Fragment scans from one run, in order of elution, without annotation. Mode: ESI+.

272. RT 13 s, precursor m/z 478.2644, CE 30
over 25%: 70.0230,88.1120,138.9848,147.1480,297.9146,318.2669,369.6716,472.4469

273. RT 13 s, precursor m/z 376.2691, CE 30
over 25%: 88.1121,97.0645,99.0444,113.0600,115.0762,144.1898,148.1673,156.1676,245.8644

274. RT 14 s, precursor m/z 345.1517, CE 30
over 25%: 59.0603,123.0414,197.0786,215.2298,262.9846

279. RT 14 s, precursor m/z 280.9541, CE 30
over 25%: 104.9920
5 to 25%: 89.0492,123.0805,263.7386,268.7811

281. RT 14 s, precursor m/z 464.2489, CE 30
over 25%: 55.1905,58.1711,58.8482,78.7254,88.1121,126.5017,126.5936,127.7872,135.2282,142.4673,145.3001,168.4619,222.6614

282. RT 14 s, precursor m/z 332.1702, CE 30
over 25%: 88.1122,123.0811,143.0168,169.0858

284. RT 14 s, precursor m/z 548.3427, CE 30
over 25%: 99.0436,240.2119,311.8833,346.9018

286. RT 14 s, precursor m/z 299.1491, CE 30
over 25%: 58.1660,63.7477,100.8696,123.5763,202.1386,299.1454

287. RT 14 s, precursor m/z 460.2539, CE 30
over 25%: 88.1120,111.3120,141.0898

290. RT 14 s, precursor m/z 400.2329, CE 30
over 25%: 88.1119,109.1755,119.1667

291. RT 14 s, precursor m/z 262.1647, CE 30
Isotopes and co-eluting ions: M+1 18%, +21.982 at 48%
over 25%: 99.0805,104.9922,169.0865,218.8915

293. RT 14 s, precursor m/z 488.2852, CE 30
over 25%: 55.3288,82.9606,88.1121,89.1897,90.7207,95.6828,134.3582,152.6050,182.5776,206.2464

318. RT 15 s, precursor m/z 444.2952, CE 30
over 25%: 59.0605,88.1119,244.2858,425.1946

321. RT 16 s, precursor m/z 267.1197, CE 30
over 25%: 58.7826,77.3830,80.7432,119.7374,144.3520,267.1212

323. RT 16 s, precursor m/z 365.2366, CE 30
over 25%: 99.0436,104.9593,104.9921,285.0452

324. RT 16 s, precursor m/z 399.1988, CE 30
over 25%: 69.4366,88.1121,95.0943,185.6144,196.2802,340.2695

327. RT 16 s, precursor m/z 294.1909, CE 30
over 25%: 61.5966,68.2454,91.6898,132.9407,143.8418,221.1175,224.4388,255.3524

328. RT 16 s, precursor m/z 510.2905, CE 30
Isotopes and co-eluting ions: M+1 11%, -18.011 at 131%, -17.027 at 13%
over 25%: 177.7441,292.5628,438.3021,459.8960,469.1574

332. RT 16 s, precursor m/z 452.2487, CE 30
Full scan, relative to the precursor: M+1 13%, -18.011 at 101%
over 25%: 51.6725,85.3774,90.8350,93.7431,99.0446,108.1800,129.5369,276.5207

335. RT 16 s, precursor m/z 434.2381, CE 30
over 25%: 59.8881,74.0965,79.9238,88.1117,89.9291,97.0645,99.0436,180.0101,216.8593,233.9569,276.2714,318.2253

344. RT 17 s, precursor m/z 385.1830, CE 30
over 25%: 89.9907,97.0648,123.0418,123.0803,255.1195

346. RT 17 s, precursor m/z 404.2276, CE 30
over 25%: 88.1118,99.0442,113.0592,118.9313,141.1061,286.9862,364.7948

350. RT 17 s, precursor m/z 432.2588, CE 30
over 25%: 88.1115,99.0434
5 to 25%: 287.1612,341.7112

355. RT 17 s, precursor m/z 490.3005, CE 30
over 25%: 88.1121,97.0643,140.9033,462.5477,468.4881

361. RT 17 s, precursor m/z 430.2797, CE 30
over 25%: 74.0533,88.1120,92.1035,290.3034,297.2094,372.7822

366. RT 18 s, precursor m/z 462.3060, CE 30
over 25%: 85.0703,88.1120,97.0647,99.0450,332.0666

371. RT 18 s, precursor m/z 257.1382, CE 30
over 25%: 109.1203

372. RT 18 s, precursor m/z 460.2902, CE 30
over 25%: 59.0605,88.1121,102.1278,113.0600,117.8685,122.9298,247.0601

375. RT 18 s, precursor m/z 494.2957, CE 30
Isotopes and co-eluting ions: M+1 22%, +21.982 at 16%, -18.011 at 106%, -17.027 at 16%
over 25%: 63.0147,97.0647,320.9998,347.2408

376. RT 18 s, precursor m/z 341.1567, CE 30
over 25%: 54.9150,55.9124,107.0223,196.0163,209.0791,269.8996,341.1575

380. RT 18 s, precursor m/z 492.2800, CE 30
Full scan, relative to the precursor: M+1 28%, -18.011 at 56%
over 25%: 59.0603,88.1118,97.0656,358.0878

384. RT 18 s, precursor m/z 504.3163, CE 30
over 25%: 88.1122,99.0448,100.0726,102.1276,123.0820,164.8007,217.8890

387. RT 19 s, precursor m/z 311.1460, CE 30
over 25%: 123.0806,311.1451

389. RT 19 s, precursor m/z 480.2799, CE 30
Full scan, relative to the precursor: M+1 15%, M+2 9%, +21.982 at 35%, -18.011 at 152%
over 25%: 57.2865,88.4653,109.2226,247.2012

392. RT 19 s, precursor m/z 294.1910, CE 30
over 25%: 66.6546,74.1199,90.0655,108.6038,123.0803

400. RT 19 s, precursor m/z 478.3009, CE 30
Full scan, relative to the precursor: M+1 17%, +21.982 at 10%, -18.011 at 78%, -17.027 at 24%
over 25%: 59.0604,99.0439,113.0593,152.8705

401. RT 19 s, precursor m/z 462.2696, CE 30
over 25%: 88.1118,97.0648,99.0436,102.1278,115.9283,123.0803,231.9014,327.0795

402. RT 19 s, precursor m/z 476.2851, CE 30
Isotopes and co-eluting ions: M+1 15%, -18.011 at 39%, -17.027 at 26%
over 25%: 88.1122,113.0596,115.0753,350.0019

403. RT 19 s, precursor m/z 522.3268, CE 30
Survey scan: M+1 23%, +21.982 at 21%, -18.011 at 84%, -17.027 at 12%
over 25%: 57.7333,66.5053,70.1468,88.1121,97.0647,123.0802

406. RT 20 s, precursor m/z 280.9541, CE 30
over 25%: 104.9922
5 to 25%: 109.1006,200.1590

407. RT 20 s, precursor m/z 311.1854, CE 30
over 25%: 79.9927,175.1982,193.1743,244.0915

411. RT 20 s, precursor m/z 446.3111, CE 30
over 25%: 59.0604,88.1120,99.0437,102.1276,206.0418

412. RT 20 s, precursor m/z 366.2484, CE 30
over 25%: 56.2415,70.8253,136.4156,162.5527,176.2806,190.7388

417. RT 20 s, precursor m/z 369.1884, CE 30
over 25%: 81.9001,123.0798,209.0786,286.7821

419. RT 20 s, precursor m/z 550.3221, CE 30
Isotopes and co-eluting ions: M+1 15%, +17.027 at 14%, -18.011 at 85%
over 25%: 98.0818,170.8891,248.1504,309.2545

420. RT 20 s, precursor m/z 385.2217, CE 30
over 25%: 97.0651,123.0416

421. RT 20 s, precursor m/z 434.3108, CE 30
over 25%: 88.1122,97.0643,103.0120,138.9147,261.1189,291.9506

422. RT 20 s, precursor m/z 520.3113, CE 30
over 25%: 59.0606,88.1120,97.0650,99.0439,325.8708,376.8259

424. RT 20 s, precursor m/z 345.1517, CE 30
over 25%: 108.9437,125.8499,126.0481,215.1731,259.1045,316.2370

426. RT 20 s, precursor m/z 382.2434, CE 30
over 25%: 77.7783,80.0049,106.8759,146.5027

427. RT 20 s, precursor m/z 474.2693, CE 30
over 25%: 51.9461,88.1121,97.2282,98.3212,143.4169,195.3255,229.1903,341.4315

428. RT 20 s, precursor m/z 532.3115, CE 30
over 25%: 86.0055,88.1118,205.0521,447.9647,490.2040

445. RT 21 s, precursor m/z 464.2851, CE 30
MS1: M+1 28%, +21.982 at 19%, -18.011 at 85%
over 25%: 102.1278,113.0592,123.0803,161.8197,269.0771,303.7145,429.6699

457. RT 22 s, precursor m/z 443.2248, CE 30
over 25%: 59.0601,160.0790,181.9809,319.8799,377.8381

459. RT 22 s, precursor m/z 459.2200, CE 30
over 25%: 59.0605,123.0416,201.0512,203.0318,300.7719,418.0045

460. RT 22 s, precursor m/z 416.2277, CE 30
over 25%: 53.6474,70.3553,79.6524,82.8338,88.1120,97.0646,110.5255,128.5776,349.0794

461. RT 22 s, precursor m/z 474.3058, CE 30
over 25%: 74.0578,88.1121,143.1337,195.8291

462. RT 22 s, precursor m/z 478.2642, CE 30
over 25%: 78.6026,97.0650,144.1562,220.6842

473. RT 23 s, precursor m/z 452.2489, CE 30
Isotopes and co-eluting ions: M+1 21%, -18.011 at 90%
over 25%: 109.0246,135.2569,140.3542,259.7886,325.2250

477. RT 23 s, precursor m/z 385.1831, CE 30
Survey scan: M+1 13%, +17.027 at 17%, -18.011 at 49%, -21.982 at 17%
over 25%: 88.1119,97.0646,109.0644,122.0411,146.1277,150.0036

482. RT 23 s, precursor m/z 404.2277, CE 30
over 25%: 59.0606,65.0125,88.1120,97.0651,169.0862

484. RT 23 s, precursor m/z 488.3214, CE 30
over 25%: 88.1120,123.0800,164.1541,241.1457,316.2379,424.3143,480.7797

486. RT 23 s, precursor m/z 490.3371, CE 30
over 25%: 86.9924,88.1121,97.0647,109.1274

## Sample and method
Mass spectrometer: Thermo Orbitrap ID-X Tribrid
Run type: pooled QC
Method: positive mode lipidomics, C18
Sample: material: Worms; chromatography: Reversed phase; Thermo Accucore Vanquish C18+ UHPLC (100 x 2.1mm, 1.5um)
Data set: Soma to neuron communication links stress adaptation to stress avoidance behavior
